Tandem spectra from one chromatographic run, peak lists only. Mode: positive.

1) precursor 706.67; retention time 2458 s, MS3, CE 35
697.7101, 100 / 689.4849, 17 / 688.8646, 28 / 680.1074, 11 / 668.4482, 8 / 663.1473, 12 / 649.4764, 14 / 642.3886, 24 / 633.4070, 9 / 613.4614, 13

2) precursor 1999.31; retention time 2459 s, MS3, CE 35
1992.9729, 9 / 1987.7085, 48 / 1984.6150, 23 / 1982.7996, 7 / 1980.7468, 12 / 1969.7588, 6 / 1951.4880, 29 / 1928.6287, 100 / 1927.9136, 5 / 1916.8555, 5

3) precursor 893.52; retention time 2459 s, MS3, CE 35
875.5862, 56 / 866.4370, 29 / 848.5673, 16 / 803.4767, 25 / 794.4600, 22 / 785.5250, 100 / 770.5173, 86 / 761.4712, 16 / 737.5127, 10 / 722.6212, 11

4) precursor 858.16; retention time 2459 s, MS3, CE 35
839.9921, 34 / 830.5035, 11 / 795.2791, 10 / 783.0414, 23 / 777.1302, 12 / 759.0375, 10 / 756.1098, 9 / 749.9203, 100 / 735.1103, 70 / 696.4701, 20

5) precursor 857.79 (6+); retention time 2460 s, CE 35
1991.6744, 31 / 1980.4158, 100 / 1972.6775, 18 / 1951.2333, 32 / 1948.0902, 13 / 1856.4501, 10 / 1036.1396, 11 / 985.6121, 16 / 943.4842, 12 / 842.6874, 26

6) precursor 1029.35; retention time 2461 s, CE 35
1011.5996, 19 / 1010.8540, 14 / 970.5144, 27 / 969.4194, 84 / 957.3510, 20 / 952.7615, 16 / 875.8339, 43 / 822.6001, 28 / 821.7533, 100 / 682.6523, 28

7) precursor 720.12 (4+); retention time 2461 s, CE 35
1997.0741, 37 / 1984.1410, 100 / 1944.6071, 38 / 1122.3939, 44 / 919.1796, 34 / 918.4946, 35 / 878.5157, 62 / 748.5341, 48 / 667.1520, 62 / 612.6970, 49

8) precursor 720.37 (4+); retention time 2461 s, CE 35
1999.9030, 78 / 1122.3118, 60 / 1000.2446, 64 / 919.1501, 30 / 918.4162, 45 / 878.5154, 56 / 748.4653, 32 / 707.5722, 24 / 667.2755, 100 / 612.7720, 33

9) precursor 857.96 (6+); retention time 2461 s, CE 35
1995.2587, 14 / 1992.0140, 25 / 1990.7069, 100 / 1982.2181, 47 / 1979.4333, 37 / 1975.7292, 17 / 1888.9945, 15 / 1839.1464, 14 / 1835.3595, 18 / 1830.8323, 26

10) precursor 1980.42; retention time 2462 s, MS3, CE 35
1978.9006, 16 / 1965.5920, 31 / 1959.4236, 52 / 1940.5737, 65 / 1934.4128, 67 / 1928.1111, 46 / 1927.3713, 100 / 1909.6492, 28 / 1879.7300, 16 / 1874.7991, 29

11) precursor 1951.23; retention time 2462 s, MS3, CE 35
1945.7507, 4 / 1942.6277, 5 / 1933.7668, 54 / 1931.2988, 5 / 1923.2800, 100 / 1915.5784, 5 / 1867.7700, 6 / 1859.5652, 8 / 1847.7512, 4 / 1720.1013, 3

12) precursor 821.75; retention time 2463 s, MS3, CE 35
807.8802, 100 / 804.4775, 31 / 799.5305, 63 / 766.6799, 51 / 759.3226, 19 / 756.4254, 41 / 716.3383, 92 / 708.0910, 33 / 685.4313, 20 / 607.3398, 20

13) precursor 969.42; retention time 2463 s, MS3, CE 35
952.4960, 100 / 951.4693, 46 / 924.5231, 23 / 906.3640, 13 / 858.5664, 32 / 744.4554, 74 / 719.1363, 13 / 611.5178, 27 / 607.4675, 32 / 507.2051, 13

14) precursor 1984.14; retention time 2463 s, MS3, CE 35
1981.9839, 21 / 1981.1726, 15 / 1972.9646, 33 / 1964.3704, 20 / 1960.1052, 30 / 1933.4712, 64 / 1932.6187, 44 / 1920.9783, 70 / 1886.9297, 100 / 1817.9189, 75

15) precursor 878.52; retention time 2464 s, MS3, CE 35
861.6064, 27 / 860.8013, 6 / 760.5464, 8 / 746.8323, 10 / 649.7425, 19 / 634.3964, 100 / 617.4351, 36 / 609.2216, 23 / 381.4717, 3

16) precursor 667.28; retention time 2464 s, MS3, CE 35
655.6216, 65 / 630.1166, 64 / 629.2095, 85 / 628.2966, 27 / 622.6467, 24 / 596.8453, 31 / 570.3268, 26 / 514.2131, 13 / 468.2774, 100 / 466.9031, 23

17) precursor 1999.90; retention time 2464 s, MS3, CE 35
1989.2742, 83 / 1980.4314, 25 / 1976.2722, 11 / 1970.4021, 69 / 1959.1575, 12 / 1955.3655, 14 / 1950.9514, 11 / 1949.4924, 100 / 1898.4651, 33 / 1806.4502, 24

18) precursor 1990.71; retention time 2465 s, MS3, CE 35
1986.7224, 7 / 1980.2097, 23 / 1974.6541, 11 / 1961.7578, 26 / 1948.8289, 100 / 1944.6121, 8 / 1925.8123, 23 / 1918.5239, 12 / 1889.2336, 21 / 1865.0452, 14

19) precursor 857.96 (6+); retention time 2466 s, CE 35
1991.7443, 6 / 1980.7635, 100 / 1979.1007, 5 / 1975.3075, 4 / 1953.0541, 12 / 1950.2335, 4 / 985.6463, 4 / 943.4648, 4 / 842.8854, 11 / 777.4183, 5

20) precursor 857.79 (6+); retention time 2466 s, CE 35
1985.7440, 32 / 1985.0299, 49 / 1982.5553, 86 / 1970.8562, 28 / 1964.0568, 21 / 1958.6041, 87 / 1943.9943, 20 / 1924.9994, 37 / 1889.2136, 23 / 1854.9480, 100

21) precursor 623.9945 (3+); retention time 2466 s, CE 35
813.2149, 24 / 812.5223, 51 / 803.6896, 52 / 785.7502, 21 / 777.1871, 43 / 768.1497, 38 / 612.2676, 86 / 606.2464, 53 / 596.2203, 100 / 542.1243, 17

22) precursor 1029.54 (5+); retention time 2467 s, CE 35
1971.7927, 96 / 1917.4529, 23 / 1392.1315, 22 / 1391.4305, 30 / 1315.7318, 21 / 1168.0154, 36 / 1167.4000, 100 / 969.4683, 44 / 875.7539, 28 / 821.6770, 34

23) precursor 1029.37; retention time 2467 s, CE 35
970.5524, 27 / 969.5281, 100 / 952.7115, 77 / 900.3068, 22 / 890.5284, 34 / 875.9835, 92 / 821.4521, 70 / 748.1313, 41 / 683.0051, 34 / 673.3826, 25

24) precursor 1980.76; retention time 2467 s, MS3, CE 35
1978.0623, 21 / 1969.8406, 15 / 1950.9177, 30 / 1940.2786, 10 / 1937.5129, 9 / 1936.9121, 18 / 1935.1099, 15 / 1886.2759, 100 / 1854.2456, 33 / 1797.8755, 8

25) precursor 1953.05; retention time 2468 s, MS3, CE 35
1951.5002, 100 / 1949.2258, 20 / 1914.3220, 18 / 1909.2234, 62 / 1889.3838, 84 / 1873.6558, 42 / 1871.5500, 23 / 1841.1631, 21 / 1818.5366, 21 / 1771.9253, 23

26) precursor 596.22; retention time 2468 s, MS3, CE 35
433.8486, 100 / 360.2593, 13 / 325.0213, 19 / 315.9642, 34 / 298.2761, 49

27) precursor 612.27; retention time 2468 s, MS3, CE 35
600.2855, 100 / 597.1567, 11 / 596.4522, 80 / 590.4382, 11 / 566.8737, 11 / 550.7017, 30 / 548.8647, 9 / 373.2723, 13 / 337.1736, 19 / 327.4380, 11

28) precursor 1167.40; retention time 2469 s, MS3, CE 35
1152.5535, 54 / 1143.6016, 85 / 1137.5319, 60 / 1102.2354, 95 / 1092.7151, 58 / 1075.1680, 56 / 1055.4841, 100 / 979.5192, 84 / 760.7187, 56 / 750.9746, 70

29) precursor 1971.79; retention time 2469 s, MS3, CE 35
1960.9426, 100 / 1956.4290, 29 / 1941.4268, 30 / 1932.9802, 26 / 1930.7046, 42 / 1885.6096, 50 / 1880.4761, 47 / 1867.0056, 25 / 1815.2327, 58 / 1760.2998, 74

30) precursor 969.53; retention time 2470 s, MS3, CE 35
952.5332, 100 / 941.6916, 45 / 858.7300, 79 / 827.5493, 43 / 824.4464, 61 / 759.2948, 28 / 704.4631, 35 / 607.4999, 96 / 606.7798, 24 / 593.7019, 32

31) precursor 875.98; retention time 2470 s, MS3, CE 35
813.5876, 88 / 784.7165, 26 / 667.4283, 100 / 624.5337, 56 / 428.2181, 22

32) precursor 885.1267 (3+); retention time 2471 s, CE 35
1999.2561, 46 / 1998.2465, 100 / 1979.3490, 12 / 1976.0414, 9 / 1921.6160, 11 / 1254.4174, 29 / 1085.6775, 29 / 1085.0602, 40 / 980.2863, 16 / 867.0046, 10

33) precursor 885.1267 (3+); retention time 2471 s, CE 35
1998.2692, 100 / 1986.8571, 6 / 1927.3907, 3 / 1894.0994, 17

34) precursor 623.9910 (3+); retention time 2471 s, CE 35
813.2466, 59 / 812.4864, 100 / 804.1165, 57 / 803.4760, 68 / 777.1776, 93 / 768.2219, 84 / 612.2473, 58 / 596.2020, 54 / 542.0870, 39 / 247.1636, 30

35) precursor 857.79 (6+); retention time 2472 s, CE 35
1998.2288, 46 / 1996.2855, 100 / 1987.8966, 35 / 1983.9825, 19 / 1976.7689, 31 / 1975.5316, 77 / 1965.4540, 24 / 1935.6326, 90 / 1927.4003, 71 / 1900.7745, 95

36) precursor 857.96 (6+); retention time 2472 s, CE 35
1992.0535, 15 / 1989.5038, 18 / 1963.2625, 31 / 1961.2157, 27 / 1955.0624, 100 / 1817.0940, 20 / 1791.3693, 10 / 985.5319, 29 / 842.8978, 22 / 785.4964, 10

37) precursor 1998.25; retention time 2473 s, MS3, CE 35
1994.3206, 5 / 1986.5840, 7 / 1984.0471, 12 / 1971.7354, 9 / 1967.8894, 7 / 1951.9617, 13 / 1923.2107, 5 / 1916.8989, 12 / 1904.0056, 100 / 1791.0745, 31

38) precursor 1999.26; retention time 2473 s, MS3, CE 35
1990.2751, 25 / 1984.6157, 16 / 1983.5947, 100 / 1969.8457, 27 / 1962.1150, 30 / 1958.4807, 86 / 1955.2061, 20 / 1930.9534, 17 / 1925.8086, 25 / 1922.8677, 20

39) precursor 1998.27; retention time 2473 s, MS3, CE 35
1994.3755, 100 / 1993.1182, 15 / 1991.8528, 10 / 1989.6394, 6 / 1987.1509, 38 / 1969.1111, 33 / 1958.8806, 11 / 1947.2190, 17 / 1931.2517, 13 / 1874.9287, 9

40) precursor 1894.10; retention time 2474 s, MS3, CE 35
1886.4114, 28 / 1880.4952, 100 / 1854.8828, 14 / 1827.1990, 16 / 1818.6567, 6 / 1790.7272, 5 / 1734.1581, 6 / 1712.9692, 11 / 1665.2887, 20 / 545.7955, 9

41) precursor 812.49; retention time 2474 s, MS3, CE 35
794.5216, 67 / 785.6835, 100 / 770.5485, 70 / 737.7898, 8 / 732.2705, 12 / 731.5750, 16 / 720.0117, 15 / 641.8662, 6

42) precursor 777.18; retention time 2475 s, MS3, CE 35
768.6660, 8 / 759.5312, 33 / 758.7864, 16 / 750.5569, 80 / 749.8768, 91 / 735.1682, 100 / 719.2922, 7 / 702.2354, 14 / 696.6064, 10 / 695.9540, 9

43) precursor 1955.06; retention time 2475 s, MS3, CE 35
1952.9980, 77 / 1936.7053, 42 / 1933.7727, 11 / 1927.7874, 99 / 1913.3713, 18 / 1899.1064, 14 / 1895.2083, 16 / 1884.4480, 100 / 1830.8259, 12 / 1768.8926, 17

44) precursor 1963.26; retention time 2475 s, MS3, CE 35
1960.9016, 3 / 1959.4944, 21 / 1953.2024, 6 / 1943.3069, 100 / 1940.0945, 3 / 1937.2498, 3 / 1929.1479, 3 / 1926.6653, 28 / 1906.7668, 2 / 1890.5962, 2

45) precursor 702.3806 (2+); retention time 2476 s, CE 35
1171.6935, 59 / 985.5696, 39 / 771.5054, 18 / 676.1064, 21 / 662.0142, 19 / 636.5135, 27 / 635.8748, 100 / 626.9618, 30 / 586.3251, 66 / 577.3932, 76

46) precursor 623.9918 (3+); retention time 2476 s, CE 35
812.6667, 100 / 804.1008, 25 / 803.4714, 34 / 785.7158, 21 / 777.2034, 76 / 768.1306, 34 / 612.2200, 25 / 596.1913, 21 / 542.1620, 28 / 536.3575, 22

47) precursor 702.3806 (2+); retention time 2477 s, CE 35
1172.6904, 19 / 1171.6135, 31 / 986.7447, 13 / 985.3652, 10 / 771.5510, 8 / 636.0450, 100 / 627.0616, 21 / 622.0708, 8 / 586.5286, 40 / 577.5523, 56

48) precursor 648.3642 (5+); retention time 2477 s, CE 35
1975.6686, 17 / 863.7285, 37 / 757.1891, 20 / 729.6187, 32 / 721.6547, 70 / 693.7818, 15 / 639.7067, 100 / 636.2491, 16 / 599.9279, 19 / 520.0407, 20

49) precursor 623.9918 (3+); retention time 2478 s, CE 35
812.6544, 100 / 803.6890, 60 / 777.0894, 74 / 768.5712, 16 / 767.9189, 25 / 746.1329, 23 / 731.9792, 56 / 612.1891, 20 / 606.0209, 20 / 542.0529, 44

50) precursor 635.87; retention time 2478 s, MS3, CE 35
627.0303, 63 / 621.9511, 42 / 614.1134, 13 / 588.2144, 18 / 586.4277, 100 / 581.4719, 9 / 562.6166, 13 / 484.5083, 13 / 421.3062, 20 / 413.4728, 18

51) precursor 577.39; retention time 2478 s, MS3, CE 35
568.4688, 73 / 563.5515, 68 / 543.7641, 30 / 543.1144, 46 / 527.9214, 100 / 518.9966, 41 / 512.1520, 42 / 484.4248, 34 / 482.4188, 34 / 413.0491, 97

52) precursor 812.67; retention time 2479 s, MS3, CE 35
803.4523, 5 / 794.7500, 31 / 785.6591, 100 / 777.1093, 6 / 771.4676, 4 / 770.5584, 70 / 762.6096, 7 / 737.6886, 11 / 731.9779, 5 / 722.1006, 6

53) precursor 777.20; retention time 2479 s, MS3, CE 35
759.3049, 25 / 750.5904, 72 / 749.8804, 58 / 736.5077, 18 / 735.0257, 100 / 721.8063, 26 / 701.9947, 57 / 684.0273, 23 / 674.9131, 19 / 423.1209, 27

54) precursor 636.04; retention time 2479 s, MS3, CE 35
626.9861, 100 / 621.8334, 46 / 592.2328, 18 / 586.8243, 77 / 586.2173, 78 / 577.8626, 26 / 577.2524, 65 / 474.1777, 24 / 357.2273, 25 / 354.1219, 17

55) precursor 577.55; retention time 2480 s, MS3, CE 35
568.6401, 44 / 564.3680, 51 / 556.7844, 29 / 545.4386, 13 / 543.7144, 17 / 528.0973, 100 / 519.0407, 20 / 474.5504, 9 / 413.4559, 41 / 282.0367, 14

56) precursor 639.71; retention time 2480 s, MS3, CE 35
630.7917, 100 / 606.5300, 27 / 549.0308, 23 / 520.5193, 16 / 479.9993, 30 / 437.3647, 15 / 436.2943, 42 / 337.2408, 24 / 240.1445, 38 / 212.2017, 44

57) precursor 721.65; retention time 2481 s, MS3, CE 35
713.2693, 100 / 711.6089, 7 / 703.7473, 31 / 657.4562, 13 / 656.4828, 28 / 655.6835, 22 / 579.5085, 8 / 530.0987, 43 / 516.8738, 12 / 242.9720, 10

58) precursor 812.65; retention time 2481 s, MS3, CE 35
794.5995, 42 / 786.1664, 25 / 785.4238, 100 / 770.6894, 95 / 743.5748, 15 / 737.9924, 12 / 737.3698, 14 / 731.6312, 13 / 728.5715, 18 / 644.4920, 13

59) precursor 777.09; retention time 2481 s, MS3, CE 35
767.5303, 30 / 750.2544, 100 / 734.9186, 100 / 708.1627, 14 / 707.5005, 17 / 702.6822, 24 / 701.8890, 54 / 696.2179, 25 / 684.0239, 12 / 571.4714, 12

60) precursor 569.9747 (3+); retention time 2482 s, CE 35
731.6620, 100 / 723.1299, 2 / 696.1026, 74 / 488.1692, 18 / 318.1136, 4 / 247.1121, 9 / 219.1604, 4

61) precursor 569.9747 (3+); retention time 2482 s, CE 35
781.1854, 4 / 732.0482, 99 / 731.4114, 100 / 696.5867, 50 / 695.9406, 70 / 488.2067, 36 / 464.4788, 6 / 318.0892, 9 / 247.0141, 15 / 219.1502, 8

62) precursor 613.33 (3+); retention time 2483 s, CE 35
845.8278, 3 / 797.0690, 11 / 796.1971, 100 / 761.6090, 5 / 760.6672, 65 / 531.1999, 24 / 507.5169, 3 / 318.0941, 5 / 246.9563, 9 / 219.0925, 3

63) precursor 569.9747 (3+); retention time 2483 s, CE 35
732.5156, 19 / 731.6930, 100 / 697.1050, 8 / 696.1777, 62 / 488.2827, 23 / 318.1010, 6 / 247.0226, 9 / 219.0700, 4

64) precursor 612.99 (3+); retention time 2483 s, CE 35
796.1507, 100 / 762.2453, 3 / 760.6149, 64 / 715.5477, 2 / 531.1727, 19 / 507.4971, 2 / 318.2354, 4 / 247.0584, 7 / 219.0520, 5

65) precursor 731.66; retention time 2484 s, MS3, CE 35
722.9067, 76 / 689.4368, 11 / 666.0908, 24 / 665.4855, 100 / 656.5284, 35 / 647.6670, 48 / 639.2678, 29 / 616.0396, 17 / 573.9837, 65 / 565.3668, 13

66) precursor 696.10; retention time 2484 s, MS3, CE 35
688.0464, 4 / 687.3660, 32 / 678.9921, 5 / 630.1652, 49 / 621.2072, 7 / 580.3334, 9 / 573.9942, 100 / 565.5236, 14 / 508.0000, 5 / 489.3881, 4

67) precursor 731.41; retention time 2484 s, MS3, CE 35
722.9794, 58 / 674.5106, 18 / 665.6249, 100 / 656.4453, 35 / 648.0629, 13 / 647.4178, 31 / 639.3870, 28 / 616.1292, 39 / 581.2337, 21 / 574.1072, 61

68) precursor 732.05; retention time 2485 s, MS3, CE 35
723.5821, 24 / 722.8959, 69 / 714.3010, 10 / 665.6889, 100 / 656.5283, 26 / 647.6397, 48 / 638.9098, 19 / 615.9667, 24 / 574.4698, 11 / 573.8120, 34

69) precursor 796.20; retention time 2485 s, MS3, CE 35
787.1406, 35 / 760.5331, 22 / 731.6199, 19 / 722.6685, 45 / 712.0866, 38 / 703.4534, 26 / 665.4160, 21 / 642.3263, 11 / 641.4415, 14 / 638.7399, 100

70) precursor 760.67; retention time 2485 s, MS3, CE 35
751.6455, 9 / 717.4214, 8 / 687.5924, 7 / 686.9306, 10 / 638.5518, 100 / 630.4393, 12 / 629.7153, 20 / 618.4104, 6 / 571.3214, 6 / 565.1026, 9

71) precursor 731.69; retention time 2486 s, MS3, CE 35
723.0027, 56 / 674.4262, 15 / 665.6732, 100 / 657.1027, 17 / 656.3763, 16 / 648.0304, 18 / 647.4199, 29 / 638.8284, 12 / 616.1558, 12 / 573.9752, 50

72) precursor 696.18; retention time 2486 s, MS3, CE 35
688.1641, 12 / 687.5552, 21 / 674.3621, 12 / 647.6534, 19 / 629.9800, 48 / 621.1230, 13 / 616.1993, 9 / 574.9738, 13 / 574.0807, 100 / 508.1151, 15

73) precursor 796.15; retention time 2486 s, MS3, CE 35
787.1989, 54 / 778.1721, 44 / 760.9360, 18 / 722.5186, 29 / 712.0688, 100 / 703.6289, 13 / 665.5868, 19 / 641.5190, 10 / 639.2508, 12 / 638.4957, 94

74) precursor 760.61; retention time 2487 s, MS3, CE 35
729.0323, 12 / 717.3643, 22 / 696.3992, 8 / 687.1254, 36 / 639.0837, 72 / 638.4495, 100 / 620.8585, 12 / 564.2263, 13 / 492.6536, 11 / 245.1084, 10

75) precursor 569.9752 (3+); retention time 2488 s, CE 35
731.6526, 100 / 696.1133, 63 / 488.1732, 17 / 464.4318, 4 / 318.1118, 5 / 247.0717, 8 / 219.1512, 3

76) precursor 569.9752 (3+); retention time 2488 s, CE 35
781.0231, 2 / 732.5123, 15 / 731.6775, 100 / 697.0434, 7 / 696.1816, 60 / 488.1544, 19 / 464.5210, 3 / 318.0468, 4 / 247.0933, 8 / 219.0325, 4

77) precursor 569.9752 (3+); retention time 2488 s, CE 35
781.2429, 3 / 732.1579, 96 / 731.4836, 100 / 696.6058, 68 / 695.9150, 55 / 488.2608, 41 / 464.5792, 4 / 318.0968, 9 / 247.0050, 14 / 219.0860, 8

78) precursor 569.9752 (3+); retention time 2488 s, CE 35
732.6511, 22 / 731.6644, 100 / 696.7347, 37 / 695.9550, 37 / 488.2238, 21 / 318.1444, 6 / 247.0273, 10 / 219.1111, 4

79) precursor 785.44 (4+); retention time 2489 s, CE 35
1983.0428, 88 / 1973.2146, 33 / 1957.0336, 84 / 1947.9738, 57 / 1944.2542, 78 / 1937.8927, 100 / 1926.8932, 79 / 1922.3250, 40 / 954.0346, 43 / 752.6284, 38

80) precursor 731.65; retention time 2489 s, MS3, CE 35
723.0781, 69 / 713.8642, 23 / 674.0571, 17 / 666.0645, 40 / 665.4568, 100 / 656.4553, 17 / 647.5744, 56 / 638.8201, 15 / 615.9092, 32 / 574.0737, 52

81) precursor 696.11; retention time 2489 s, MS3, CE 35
688.1323, 11 / 687.3836, 35 / 674.3417, 9 / 630.5073, 20 / 629.8923, 35 / 621.1136, 12 / 580.3593, 7 / 573.9961, 100 / 565.3193, 16 / 508.0571, 11

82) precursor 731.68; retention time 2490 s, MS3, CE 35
722.9990, 60 / 714.5053, 10 / 713.8365, 8 / 674.5035, 12 / 665.6235, 100 / 656.4081, 10 / 647.5948, 44 / 616.0496, 19 / 581.5596, 10 / 574.0991, 36

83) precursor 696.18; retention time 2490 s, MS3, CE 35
687.5289, 51 / 674.5693, 8 / 630.1912, 53 / 621.1954, 10 / 580.5610, 14 / 574.9557, 7 / 574.0325, 100 / 570.3047, 7 / 566.4573, 6 / 565.5823, 14

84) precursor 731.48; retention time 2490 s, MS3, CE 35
722.8476, 34 / 665.6498, 100 / 656.6748, 24 / 647.6579, 35 / 639.5234, 11 / 638.8074, 12 / 616.0361, 26 / 581.4919, 12 / 574.5671, 16 / 573.8720, 35

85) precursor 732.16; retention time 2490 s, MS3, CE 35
723.0655, 100 / 674.4095, 12 / 665.9833, 50 / 665.3813, 58 / 657.6388, 16 / 656.6834, 39 / 647.6356, 43 / 615.9899, 31 / 574.9673, 16 / 574.0713, 41

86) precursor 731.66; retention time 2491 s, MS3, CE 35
723.5046, 25 / 722.8163, 83 / 666.1382, 59 / 665.4332, 100 / 656.6574, 35 / 647.6785, 61 / 639.0392, 21 / 616.0560, 18 / 581.9755, 18 / 574.1030, 68

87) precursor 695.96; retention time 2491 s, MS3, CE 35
688.0184, 7 / 687.2937, 27 / 674.5654, 15 / 647.6859, 7 / 638.9213, 9 / 630.0912, 58 / 615.8169, 6 / 580.6293, 13 / 574.0508, 100 / 565.4689, 12

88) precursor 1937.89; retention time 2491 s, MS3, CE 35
1929.2383, 19 / 1925.8057, 46 / 1918.4338, 100 / 1917.0256, 25 / 1909.9788, 20 / 1891.3484, 22 / 1879.0957, 54 / 1868.2334, 82 / 1866.4670, 49 / 1677.2612, 24

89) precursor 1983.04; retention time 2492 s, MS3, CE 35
1981.0103, 97 / 1967.2585, 36 / 1962.0991, 41 / 1961.4841, 43 / 1957.5569, 66 / 1952.3760, 26 / 1947.4922, 100 / 1937.2056, 26 / 1903.3625, 52 / 1897.5881, 45

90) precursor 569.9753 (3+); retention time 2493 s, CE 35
731.6379, 100 / 696.1084, 58 / 488.2382, 16 / 318.0930, 4 / 247.0534, 7 / 219.0702, 4

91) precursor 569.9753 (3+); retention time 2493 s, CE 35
732.5400, 12 / 731.7275, 100 / 696.6192, 30 / 695.9508, 41 / 488.2361, 15 / 464.5786, 3 / 318.1783, 5 / 247.0032, 8 / 219.0807, 4

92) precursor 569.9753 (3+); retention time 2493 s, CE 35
732.6426, 15 / 731.7150, 100 / 697.5876, 2 / 696.9721, 11 / 696.1662, 65 / 488.2678, 24 / 464.7478, 3 / 318.1453, 6 / 247.1322, 8 / 219.1030, 4

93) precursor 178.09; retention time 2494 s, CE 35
159.9791, 100

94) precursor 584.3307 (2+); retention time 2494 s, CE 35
887.6306, 24 / 842.7204, 24 / 830.4778, 39 / 730.4720, 26 / 729.5078, 100 / 672.5205, 63 / 478.2636, 38 / 476.3131, 27 / 421.5271, 70 / 320.1581, 20

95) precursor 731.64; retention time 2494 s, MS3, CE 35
723.1804, 73 / 696.0373, 17 / 666.0654, 41 / 665.4372, 100 / 656.4305, 26 / 647.6041, 78 / 638.9334, 18 / 615.8099, 23 / 581.5754, 16 / 574.0303, 49

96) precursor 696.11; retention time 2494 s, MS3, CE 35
687.5115, 56 / 678.6349, 7 / 674.4589, 6 / 672.4498, 7 / 630.5582, 33 / 629.9366, 65 / 621.0545, 10 / 574.0510, 100 / 565.6413, 14 / 471.1951, 8

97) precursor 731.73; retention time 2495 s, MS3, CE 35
723.5130, 17 / 722.8561, 65 / 674.4004, 13 / 665.6805, 100 / 656.4388, 21 / 647.5955, 84 / 641.3140, 12 / 638.8050, 18 / 615.8539, 18 / 574.0546, 71

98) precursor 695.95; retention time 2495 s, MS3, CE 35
687.5219, 61 / 674.3505, 13 / 647.8117, 21 / 630.1307, 83 / 621.1879, 11 / 580.5505, 14 / 574.4820, 58 / 573.8708, 100 / 565.4943, 17 / 507.9872, 12

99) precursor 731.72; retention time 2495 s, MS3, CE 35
723.5102, 22 / 722.8260, 71 / 665.7084, 100 / 656.6465, 51 / 647.6585, 63 / 641.5035, 14 / 639.0801, 25 / 616.1736, 27 / 581.3433, 14 / 574.1785, 55

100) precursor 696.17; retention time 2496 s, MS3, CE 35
688.4365, 18 / 687.6099, 56 / 674.4230, 20 / 647.8702, 20 / 631.0306, 17 / 630.0485, 89 / 620.9715, 23 / 574.5713, 54 / 573.9188, 100 / 565.5525, 29

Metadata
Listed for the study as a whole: food metagenome, blank sample
Mass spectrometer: LTQ-FT (Thermo Fisher Scientific)
Sample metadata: organism: food metagenome; food: Bread
Study: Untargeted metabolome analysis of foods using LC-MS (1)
